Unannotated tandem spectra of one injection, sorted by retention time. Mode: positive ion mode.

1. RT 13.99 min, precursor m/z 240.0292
71.949/3
76.896/3
90.919/3
126.955/4
134.935/5
138.112/3
139.184/3
147.837/3
149.007/3
149.976/3
165.970/100
168.067/72
176.057/4
180.191/11
180.981/4
182.009/8
184.049/11
185.799/14
194.011/14
196.001/3
211.950/10
222.102/5

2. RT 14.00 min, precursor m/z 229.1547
68.961/11
69.961/23
86.021/79
115.956/100

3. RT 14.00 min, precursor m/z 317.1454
69.968/68
71.948/5
86.919/7
124.982/5
153.973/5
155.092/5
166.989/10
173.091/10
184.036/12
195.097/15
203.017/48
213.071/55
237.065/12
240.111/21
241.032/100
255.116/6
264.991/6
270.881/5
282.214/10
283.152/87
285.014/9
303.046/5

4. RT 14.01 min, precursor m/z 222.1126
60.072/5
80.901/4
85.118/4
87.052/5
90.985/56
100.975/6
106.923/17
117.988/23
119.020/82
134.069/4
135.086/100
145.056/5
149.096/3
161.880/4
162.932/38
164.000/3
176.019/4
178.129/24
188.990/4
190.093/3
204.057/5
207.941/4

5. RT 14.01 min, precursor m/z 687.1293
170.969/6
194.947/6
212.923/31
219.076/6
230.871/48
242.963/19
248.974/20
254.994/7
260.994/16
272.876/13
290.905/100
296.913/6
303.088/16
314.993/10
320.955/100
333.055/7
338.838/45
345.096/11
363.004/25
405.020/18
423.017/15
453.004/37

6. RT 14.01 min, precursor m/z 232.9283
69.939/25
80.890/26
83.081/63
83.982/52
84.922/35
86.034/21
100.079/66
103.091/31
104.112/57
104.904/51
118.012/26
130.006/22
143.065/22
144.027/22
156.182/24
159.862/32
169.917/32
171.051/54
172.839/100
186.962/99
215.816/27
218.924/21

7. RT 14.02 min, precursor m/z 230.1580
56.940/7
69.007/9
69.919/30
70.890/14
82.055/6
86.054/100
87.064/59
111.048/4
113.955/57
116.057/76
116.939/72
119.836/4
122.979/10
128.113/42
137.951/5
138.943/4
156.999/5
165.954/13
184.136/5
195.040/5
212.153/15
230.155/38

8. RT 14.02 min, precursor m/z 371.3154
56.942/22
70.914/10
72.877/8
90.892/20
100.934/67
111.078/36
127.006/5
128.909/100
143.082/6
146.948/38
149.873/6
158.948/7
207.954/11
244.150/5
273.012/6
274.038/6
281.695/10
284.919/44
311.181/7
336.737/5
352.887/11
354.141/10

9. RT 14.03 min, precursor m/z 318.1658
69.945/24
71.911/58
83.932/37
85.952/42
102.020/100
116.048/43
118.026/45
124.007/35
129.981/57
141.034/99
143.018/20
154.990/59
156.969/19
158.978/65
173.006/55
175.075/30
183.061/71
201.147/57
213.986/28
238.135/30
242.118/34
284.048/44

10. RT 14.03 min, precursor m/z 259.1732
56.962/12
81.079/14
81.893/24
84.010/14
84.888/14
95.023/8
115.930/7
123.083/62
124.074/100
129.094/13
140.040/10
141.078/24
142.119/8
148.988/13
157.052/9
168.999/14
180.931/6
195.147/32
199.031/9
200.017/20
213.041/48
229.060/8

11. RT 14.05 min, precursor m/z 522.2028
60.917/6
72.914/6
84.878/56
90.924/44
96.911/29
99.072/5
102.851/2
120.091/3
126.872/47
144.888/100
162.935/42
173.973/2
210.052/2
325.119/4
353.755/6
358.102/2
366.403/2
382.678/3
400.797/5
419.026/4

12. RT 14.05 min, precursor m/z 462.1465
73.011/11
90.910/14
128.014/8
148.994/19
167.026/5
173.004/7
191.225/5
199.067/2
223.015/6
224.948/12
257.106/3
262.047/8
320.143/4
324.954/11
328.124/4
340.914/49
342.939/5
358.894/100
361.030/2
364.360/2
373.081/6
429.049/4

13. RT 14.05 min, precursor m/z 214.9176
67.050/8
68.922/11
71.981/11
73.919/18
80.961/22
82.925/7
86.867/15
97.974/100
105.040/6
109.034/14
116.065/14
121.088/9
123.010/14
125.104/6
133.178/8
137.044/23
151.051/7
153.926/6
154.996/7
158.918/8
160.027/6
169.075/7

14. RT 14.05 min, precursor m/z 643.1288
212.898/41
215.082/19
230.988/45
233.058/54
242.793/28
248.938/63
249.931/44
251.020/38
255.056/20
261.010/30
274.748/26
291.075/100
292.006/30
292.882/65
321.077/64
322.181/24
322.921/59
338.922/30
340.980/32
364.139/16
395.218/16
425.046/15

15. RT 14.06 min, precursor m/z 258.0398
66.959/3
67.987/4
81.027/25
84.004/14
95.041/6
100.940/5
123.048/100
126.028/2
140.031/11
165.925/10
167.953/10
184.047/3
185.975/2
196.110/3
199.042/7
212.009/3
226.055/2
241.000/3

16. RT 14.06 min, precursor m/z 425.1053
85.007/33
98.911/100
126.977/46
129.071/41
145.102/66
146.822/23
165.035/22
170.899/13
186.801/26
190.773/22
201.061/12
204.811/38
208.997/11
218.958/25
244.961/29
258.718/30
260.998/26
281.150/12
288.865/29
297.059/12
316.875/13
344.309/13

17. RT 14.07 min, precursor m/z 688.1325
213.881/24
231.093/50
231.936/21
242.942/22
256.188/13
260.919/42
272.943/28
273.995/23
279.052/10
291.033/70
291.850/50
302.821/10
314.977/29
321.091/100
322.015/95
328.098/14
338.988/19
340.257/23
344.056/11
405.822/14
435.281/9
454.093/50

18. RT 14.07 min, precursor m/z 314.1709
69.897/68
90.990/87
92.043/45
92.899/6
116.112/20
127.018/8
133.097/4
148.004/3
148.907/61
149.969/26
153.145/10
167.909/3
171.037/49
184.790/4
193.098/4
198.923/11
209.262/5
213.005/100
215.196/8
219.054/6
270.154/5
279.171/7

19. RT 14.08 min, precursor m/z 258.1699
66.954/5
81.027/35
84.036/18
95.113/4
99.969/2
100.964/5
123.058/100
140.088/17
151.074/2
165.997/14
167.964/11
184.058/4
196.140/3
199.149/5
211.937/5
240.189/4

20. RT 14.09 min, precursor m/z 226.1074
54.914/10
67.894/100
90.919/3
110.116/2
119.076/3
124.092/3
126.029/57
127.131/3
135.965/13
137.918/3
164.071/14
165.994/5
167.973/5
170.121/3
178.171/4
182.036/10
194.134/3
196.065/8
207.971/3

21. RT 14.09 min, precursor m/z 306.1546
56.942/3
57.983/3
59.977/4
82.933/3
86.020/4
87.944/3
99.022/4
106.053/3
127.047/3
128.095/3
134.100/4
141.013/3
145.014/3
171.032/3
173.118/13
185.066/6
204.089/20
245.951/3
248.037/100
260.114/35
270.071/23
288.047/16

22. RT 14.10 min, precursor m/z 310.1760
69.971/43
97.959/14
102.942/2
116.074/14
125.981/12
149.040/4
156.958/5
159.826/2
167.009/3
186.969/2
195.148/5
205.029/4
208.026/2
211.953/3
213.073/100
293.107/3
310.176/6

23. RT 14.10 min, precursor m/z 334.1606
71.901/18
84.080/6
88.035/5
102.057/12
127.098/10
133.953/6
141.039/9
142.073/18
147.957/6
154.986/4
158.932/23
169.116/5
169.939/8
173.066/5
181.039/3
182.995/6
187.094/100
197.091/6
201.108/5
252.121/4
270.009/7
287.885/4

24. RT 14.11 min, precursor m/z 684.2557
84.954/60
97.011/15
99.004/12
126.966/89
132.897/5
145.020/100
162.911/43
165.045/4
206.935/4
216.830/8
222.940/8
237.901/4
252.914/6
271.044/3
272.820/4
338.788/7
340.965/9
358.823/9
371.878/6
439.864/8

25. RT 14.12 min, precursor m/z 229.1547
69.017/11
69.977/32
85.988/94
116.000/100

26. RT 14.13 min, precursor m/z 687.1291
212.927/40
230.893/51
243.029/19
248.995/13
254.941/7
260.958/14
272.924/27
284.981/8
291.007/86
303.006/8
315.061/17
320.948/100
333.071/8
338.827/41
340.386/8
344.946/10
362.936/27
393.063/7
404.905/18
422.991/10
434.917/9
453.013/36

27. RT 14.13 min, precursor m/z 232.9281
58.017/13
85.096/12
88.041/100
96.130/15
99.999/31
116.061/15
129.015/13
131.011/17
132.978/18
140.961/14
142.971/13
148.953/33
152.065/13
159.048/42
159.988/15
160.897/30
173.146/30
174.013/21
176.994/13
186.952/21
187.885/31
189.045/12

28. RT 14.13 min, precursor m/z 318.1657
69.990/11
72.008/34
83.885/25
102.054/30
116.044/43
124.069/10
130.036/27
132.140/9
138.005/7
141.059/62
143.190/10
154.967/28
156.030/10
159.036/41
162.015/7
171.161/7
175.021/18
183.055/100
189.134/11
201.052/49
205.085/11
217.026/7

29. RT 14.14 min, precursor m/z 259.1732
57.968/100
58.905/24
81.025/20
84.051/20
85.039/30
95.052/37
123.047/82
124.090/78
138.002/22
149.011/36
152.935/22
154.932/20
167.077/69
168.938/44
183.163/24
187.010/31
194.953/63
196.993/18
199.003/20
213.041/78
226.884/26
240.995/29

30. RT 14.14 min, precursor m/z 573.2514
144.836/4
206.037/20
230.834/8
234.749/8
245.127/5
245.986/4
248.018/8
266.040/66
270.056/4
277.907/11
314.277/12
330.889/4
332.940/4
340.261/7
355.761/6
385.286/9
428.286/22
432.829/8
487.197/4
505.111/5
529.284/100
530.356/4

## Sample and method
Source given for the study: grassland soil
Acquired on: Orbitrap Fusion
Preparation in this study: Soil extracted with water; analysed by LC-MS on an Orbitrap Fusion.
Study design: Water extract of grassland soil from a prairie biological station was analysed by LC-MS as a tutorial dataset.
Material: soil
Extract: water
Method: Orbitrap Fusion
Setting: prairie grassland
Data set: Konza Prairie soil LCMS analysis
Keywords: soil, metals, grassland
